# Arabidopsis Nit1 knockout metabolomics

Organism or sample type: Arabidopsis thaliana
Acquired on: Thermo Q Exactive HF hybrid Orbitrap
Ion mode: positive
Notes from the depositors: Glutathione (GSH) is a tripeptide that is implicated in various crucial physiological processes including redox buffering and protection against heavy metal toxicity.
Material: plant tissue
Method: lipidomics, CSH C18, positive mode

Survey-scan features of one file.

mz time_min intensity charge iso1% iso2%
793.2457 9.29 5.9e5 - - -
489.3733 9.29 5.8e5 - - -
557.4358 9.29 5.0e5 - - -
353.2482 9.30 5.9e5 - - -
531.4208 9.30 5.7e5 - - -
216.0961 9.30 8.1e5 - - -
214.1055 9.31 5.6e5 - - -
964.8392 9.32 1.6e6 1 62 33
679.6189 9.32 1.0e6 1 51 -
994.8585 9.32 1.0e6 - - -
938.8202 9.32 9.9e5 1 58 -
889.6677 9.32 5.9e5 1 35 -
1008.8396 9.32 5.3e5 1 85 -
706.6511 9.32 4.0e6 1 62 14
786.7493 9.32 2.1e6 1 68 -
656.5985 9.32 1.2e6 - - -
395.3678 9.32 1.1e6 1 19 -
543.4935 9.32 9.3e5 1 43 -
744.6651 9.32 8.9e5 1 63 -
915.6857 9.32 8.6e5 1 67 -
654.6206 9.32 8.4e5 - - -
793.6618 9.32 7.8e5 - - -
794.6821 9.32 7.0e5 - - -
223.6851 9.32 5.9e5 - - -
611.5558 9.32 5.1e5 - - -
129.1024 9.33 5.2e5 - - -
880.7194 9.34 2.2e6 - - -
863.6918 9.34 5.8e5 - - -
881.7224 9.36 1.3e6 1 32 -
885.6741 9.37 5.5e5 1 76 29
209.0811 9.38 1.2e6 - - -
191.0706 9.38 1.0e6 1 12 -
920.7726 9.38 9.7e5 1 73 -
994.8600 9.38 8.8e5 1 76 -
925.7269 9.39 5.6e5 1 60 22
711.6058 9.39 5.1e5 1 57 -
999.8155 9.40 7.6e5 1 69 31
413.2668 9.41 2.6e6 1 29 5
324.2173 9.41 8.7e5 1 25 -
214.1017 9.42 1.4e6 - - -
226.9516 9.42 7.7e5 - - -
644.5988 9.44 1.8e6 1 42 11
317.1152 9.44 5.0e5 - - -
856.7400 9.47 6.0e5 1 53 -
132.1385 9.47 5.7e5 - - -
160.0759 9.48 2.2e6 1 10 -
216.9230 9.48 7.8e5 - - -
994.8599 9.51 6.7e5 - - -
1024.8701 9.52 5.7e5 1 67 -
999.8161 9.53 5.1e5 - - -
483.4930 9.54 5.0e5 1 48 -
704.7082 9.55 2.4e6 1 47 14
896.7879 9.55 1.8e6 1 75 25
387.3993 9.55 7.7e5 1 27 -
680.6223 9.55 6.8e5 - - -
743.6483 9.55 5.5e5 1 59 -
415.4305 9.55 5.4e5 1 34 -
889.5484 9.55 5.2e5 2 124 -
966.8616 9.55 4.9e5 1 69 -
1069.3518 9.57 1.6e6 1 101 60
1068.3504 9.57 1.4e6 - - -
981.8068 9.57 8.4e5 1 87 37
670.6139 9.57 5.4e5 1 46 -
1021.7998 9.58 2.8e6 1 65 25
780.6668 9.58 8.8e5 1 61 19
844.7403 9.58 6.6e5 - - -
964.8498 9.58 5.5e5 1 80 -
369.3522 9.58 5.3e5 1 33 -
749.6243 9.59 8.1e5 1 61 20
676.6041 9.60 1.9e6 1 58 13
772.6976 9.60 1.6e6 1 56 17
969.8046 9.60 6.9e5 1 77 27
777.6532 9.60 5.6e5 1 55 -
681.5595 9.61 1.8e6 1 44 12
381.3521 9.61 1.4e6 1 33 -
477.4462 9.61 1.1e6 1 32 -
682.6517 9.61 7.0e5 1 54 -
133.5902 9.62 8.1e5 3 29 -
133.7013 9.62 5.8e5 - - -
795.6119 9.64 8.8e5 1 69 23
812.6385 9.65 9.6e5 1 55 21
817.5940 9.65 5.4e5 1 54 -
658.6143 9.68 8.1e5 1 43 17
999.8155 9.68 1.1e6 1 89 33
994.8600 9.69 2.0e6 1 83 34
772.6978 9.69 1.3e6 - - -
891.6852 9.69 6.0e5 1 66 33
940.8344 9.69 5.8e5 1 75 -
611.5563 9.69 5.6e5 1 53 -
917.7011 9.69 5.0e5 1 81 -
964.8499 9.72 6.2e5 - - -
214.1057 9.73 7.2e5 - - -
919.7886 9.78 5.3e5 - - -
367.3364 9.78 5.0e5 - - -
927.7426 9.81 2.6e6 1 68 24
708.6667 9.81 9.1e5 1 50 17
684.6582 9.81 5.3e5 - - -
191.0706 9.82 9.5e5 - - -
673.5932 9.83 1.4e6 - - -
966.8272 9.83 1.3e6 1 66 27
676.6040 9.83 8.7e5 1 47 21
381.3522 9.83 5.0e5 1 33 -
857.7523 9.84 2.6e6 1 73 33
817.7600 9.84 2.2e6 1 68 20
834.7868 9.84 8.8e5 1 66 26
682.6512 9.85 3.6e6 1 52 -
674.5964 9.86 8.4e5 - - -
687.6072 9.88 1.1e6 1 50 -
160.0760 9.88 6.0e5 - - -
812.7293 9.88 3.1e6 1 69 21
545.5091 9.88 1.6e6 1 39 -
817.6859 9.88 7.6e5 1 54 -
214.1021 9.89 1.6e6 - - -
216.0948 9.89 1.1e6 - - -
160.0230 9.89 7.0e5 - - -
214.0742 9.89 6.4e5 - - -
711.5493 9.91 5.4e5 1 44 -
297.2582 9.91 1.9e6 1 29 -
369.3521 9.91 1.1e6 1 34 -
257.2267 9.91 8.5e5 1 27 -
271.2424 9.91 7.2e5 - - -
1142.3695 9.92 2.0e6 1 89 98
664.6039 9.92 1.6e6 1 46 -
424.7941 9.92 9.1e5 2 39 -
327.3051 9.92 6.0e5 - - -
177.1641 9.92 5.3e5 - - -
1016.8443 9.92 5.3e5 - - -
203.1798 9.94 2.2e6 1 15 -
191.1796 9.94 1.6e6 1 17 -
725.5645 9.94 1.1e6 1 32 9
217.1952 9.94 8.2e5 - - -
722.6824 9.94 8.2e5 1 45 -
205.1954 9.94 7.9e5 1 13 -
299.2739 9.94 7.6e5 1 27 -
884.7709 9.94 6.6e5 1 53 -
285.2581 9.94 6.2e5 - - -
176.1556 9.94 5.6e5 - - -
617.6027 9.94 5.0e5 1 36 -
672.6303 10.00 1.6e6 1 45 12
779.6687 10.00 5.9e5 1 61 11
477.4464 10.00 8.8e5 1 41 -
545.5091 10.01 3.2e6 1 44 10
413.2668 10.01 2.3e6 1 24 -
774.7136 10.01 1.2e6 1 62 15
817.6850 10.01 8.2e5 1 72 18
851.7117 10.04 9.7e5 1 62 19
381.3521 10.04 8.4e5 1 29 -
141.0006 10.06 4.6e6 - - -
163.1331 10.06 1.8e6 1 11 -
846.7559 10.08 3.4e6 1 53 18
903.7425 10.08 3.2e6 1 68 24
839.6693 10.08 8.1e5 1 66 26
711.5973 10.08 7.0e5 - - -
901.7986 10.08 6.3e5 - - -
709.5907 10.10 4.6e6 1 57 -
900.7942 10.10 2.7e6 - - -
687.6090 10.10 1.3e6 1 60 15
670.6508 10.10 1.2e6 1 60 8
775.7168 10.10 7.2e5 - - -
327.3049 10.10 5.7e5 1 17 -
1017.8395 10.10 5.0e5 - - -
144.1749 10.10 6.5e5 - - -
203.1797 10.11 1.6e6 - - -
299.2737 10.11 1.4e6 1 22 -
747.6088 10.11 1.1e6 1 68 -
339.3052 10.11 7.7e5 1 16 -
217.1952 10.11 7.0e5 - - -
245.2269 10.11 6.4e5 - - -
271.2426 10.11 6.3e5 - - -
205.1956 10.11 6.1e5 - - -
231.2109 10.11 6.1e5 - - -
149.1327 10.11 5.4e5 - - -
690.6199 10.12 1.2e6 1 45 -
219.2111 10.12 7.7e5 - - -
191.1795 10.12 4.9e5 - - -
725.6129 10.14 2.4e6 - - -
1022.8916 10.14 2.0e6 1 73 27
1019.7841 10.14 1.3e6 1 80 32
1027.8468 10.14 1.1e6 1 69 31
739.5804 10.14 5.7e5 1 52 -
994.8842 10.15 6.6e5 1 92 -
681.6341 10.17 2.6e6 1 48 15
160.0759 10.17 7.0e5 - - -
686.6460 10.20 2.8e6 1 52 13
754.7295 10.20 1.8e6 - - -
163.1331 10.20 1.9e6 - - -
413.2668 10.20 1.6e6 1 29 -
759.6849 10.20 1.4e6 1 51 14
755.7357 10.23 1.3e6 - - -
425.8021 10.23 6.2e5 2 68 -
216.9231 10.23 5.6e5 - - -
795.7366 10.23 7.7e5 1 63 -
756.7487 10.23 5.5e5 1 13 -
214.1057 10.24 6.3e5 - - -
994.8588 10.25 3.6e6 1 77 -
999.8128 10.25 1.7e6 1 69 31
675.6090 10.25 1.5e6 - - -
749.6245 10.25 1.0e6 1 55 -
950.8190 10.25 9.2e5 1 71 -
814.7449 10.25 7.4e5 1 63 -
